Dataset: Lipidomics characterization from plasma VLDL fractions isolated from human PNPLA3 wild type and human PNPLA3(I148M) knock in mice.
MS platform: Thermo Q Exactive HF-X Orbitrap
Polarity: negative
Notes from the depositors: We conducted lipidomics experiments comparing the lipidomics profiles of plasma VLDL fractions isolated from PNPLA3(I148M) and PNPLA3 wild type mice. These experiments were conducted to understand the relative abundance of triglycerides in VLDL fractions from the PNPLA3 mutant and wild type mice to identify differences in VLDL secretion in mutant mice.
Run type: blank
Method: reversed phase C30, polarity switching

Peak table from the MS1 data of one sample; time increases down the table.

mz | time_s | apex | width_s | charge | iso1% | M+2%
359.1083 | 545 | 6.5e4 | 6 | - | - | -
242.1766 | 546 | 1.0e5 | 37 | - | - | -
371.9016 | 546 | 9.9e4 | 26 | - | - | -
262.0752 | 547 | 6.6e4 | 5 | - | - | -
245.9891 | 549 | 9.2e4 | 24 | - | - | -
331.9732 | 550 | 7.9e4 | 4 | - | - | -
311.0478 | 551 | 6.8e4 | 8 | - | - | -
249.0148 | 552 | 1.2e5 | 21 | - | - | -
299.9190 | 552 | 9.2e4 | 16 | - | - | -
1666.9566 | 552 | 8.3e4 | 13 | - | - | -
235.9192 | 554 | 9.9e4 | 7 | - | - | -
534.9312 | 554 | 9.6e4 | 18 | - | - | -
249.4395 | 554 | 6.2e4 | 15 | - | - | -
756.9449 | 556 | 8.5e4 | 6 | - | - | -
1265.9808 | 557 | 1.3e5 | 26 | - | - | -
205.8393 | 557 | 1.2e5 | 7 | - | - | -
249.1196 | 557 | 1.1e5 | 13 | - | - | -
215.8684 | 557 | 8.9e4 | 9 | - | - | -
561.8781 | 557 | 6.0e4 | 13 | - | - | -
624.8585 | 558 | 1.0e5 | 37 | - | - | -
230.0417 | 558 | 7.4e4 | 9 | - | - | -
247.7947 | 559 | 1.1e5 | 14 | - | - | -
586.8382 | 559 | 8.1e4 | 14 | - | - | -
610.8426 | 559 | 8.0e4 | 12 | - | - | -
576.8824 | 559 | 7.5e4 | 9 | - | - | -
390.8219 | 559 | 7.0e4 | 15 | - | - | -
248.9368 | 561 | 1.8e5 | 17 | - | - | -
550.9452 | 561 | 9.0e4 | 13 | - | - | -
229.0082 | 561 | 7.0e4 | 7 | - | - | -
248.8303 | 561 | 1.2e5 | 53 | - | - | -
466.9446 | 561 | 7.2e4 | 11 | - | - | -
236.9293 | 562 | 1.8e5 | 4 | - | - | -
357.9047 | 562 | 8.9e4 | 9 | - | - | -
492.8563 | 562 | 6.9e4 | 12 | - | - | -
249.2192 | 563 | 1.4e5 | 14 | - | - | -
316.9485 | 563 | 1.2e5 | 34 | - | - | -
237.9309 | 563 | 9.6e4 | 23 | - | - | -
236.1058 | 563 | 9.0e4 | 30 | - | - | -
301.5272 | 563 | 7.0e4 | 5 | - | - | -
743.5962 | 564 | 8.0e4 | 7 | - | - | -
762.6028 | 564 | 7.7e4 | 12 | - | - | -
248.7755 | 565 | 9.6e4 | 10 | - | - | -
642.8070 | 565 | 8.3e4 | 37 | - | - | -
1466.9706 | 565 | 7.9e4 | 16 | - | - | -
201.0988 | 565 | 7.7e4 | 12 | - | - | -
840.9467 | 565 | 7.3e4 | 9 | - | - | -
208.0726 | 565 | 6.5e4 | 16 | - | - | -
640.8095 | 566 | 1.0e5 | 15 | - | - | -
215.8683 | 566 | 8.9e4 | 19 | - | - | -
1666.9567 | 567 | 1.0e5 | 17 | - | - | -
472.9364 | 567 | 8.1e4 | 6 | - | - | -
455.4104 | 569 | 7.1e4 | 6 | - | - | -
249.1206 | 570 | 1.0e5 | 6 | - | - | -
438.8078 | 570 | 7.9e4 | 12 | - | - | -
590.8981 | 570 | 7.3e4 | 5 | - | - | -
262.9896 | 571 | 9.8e4 | 7 | - | - | -
552.9427 | 571 | 8.0e4 | 41 | - | - | -
299.9190 | 571 | 8.0e4 | 6 | - | - | -
446.9066 | 572 | 9.9e4 | 29 | - | - | -
1566.9620 | 572 | 7.3e4 | 16 | - | - | -
466.9450 | 572 | 6.1e4 | 7 | - | - | -
1265.9816 | 573 | 1.0e5 | 42 | - | - | -
282.9428 | 573 | 8.3e4 | 28 | - | - | -
371.8765 | 573 | 8.2e4 | 18 | - | - | -
550.9452 | 573 | 8.0e4 | 25 | - | - | -
335.0520 | 573 | 7.4e4 | 10 | - | - | -
346.8599 | 575 | 1.0e5 | 36 | - | - | -
259.9359 | 575 | 8.8e4 | 6 | - | - | -
1766.9454 | 577 | 9.3e4 | 23 | - | - | -
209.1543 | 577 | 9.0e4 | 18 | - | - | -
244.1140 | 577 | 8.6e4 | 27 | - | - | -
735.5827 | 577 | 7.6e4 | 15 | - | - | -
582.9102 | 578 | 7.5e4 | 9 | - | - | -
472.9359 | 578 | 6.8e4 | 17 | - | - | -
756.9454 | 578 | 1.0e5 | 9 | - | - | -
326.9037 | 578 | 8.2e4 | 6 | - | - | -
203.0600 | 578 | 7.9e4 | 25 | - | - | -
500.9070 | 579 | 1.0e5 | 30 | - | - | -
253.1452 | 580 | 8.6e4 | 8 | - | - | -
743.5962 | 580 | 7.3e4 | 13 | - | - | -
301.5248 | 581 | 7.1e4 | 9 | - | - | -
346.8847 | 583 | 1.0e5 | 35 | - | - | -
840.9460 | 583 | 8.1e4 | 27 | - | - | -
335.0513 | 583 | 8.1e4 | 6 | - | - | -
249.4393 | 583 | 8.0e4 | 11 | - | - | -
758.9431 | 584 | 7.0e4 | 8 | - | - | -
247.7947 | 585 | 8.8e4 | 15 | - | - | -
586.8391 | 585 | 8.7e4 | 6 | - | - | -
331.9733 | 585 | 9.7e4 | 8 | - | - | -
237.9309 | 585 | 9.5e4 | 33 | - | - | -
1466.9703 | 585 | 8.7e4 | 28 | - | - | -
249.2195 | 586 | 1.3e5 | 16 | - | - | -
492.8567 | 586 | 7.2e4 | 19 | - | - | -
735.5826 | 587 | 9.9e4 | 17 | - | - | -
383.0801 | 587 | 8.7e4 | 36 | - | - | -
203.0601 | 587 | 8.3e4 | 47 | - | - | -
239.0669 | 588 | 7.2e4 | 12 | - | - | -
248.8286 | 589 | 1.3e5 | 26 | - | - | -
534.9317 | 589 | 7.3e4 | 12 | - | - | -
582.9091 | 589 | 7.1e4 | 12 | - | - | -
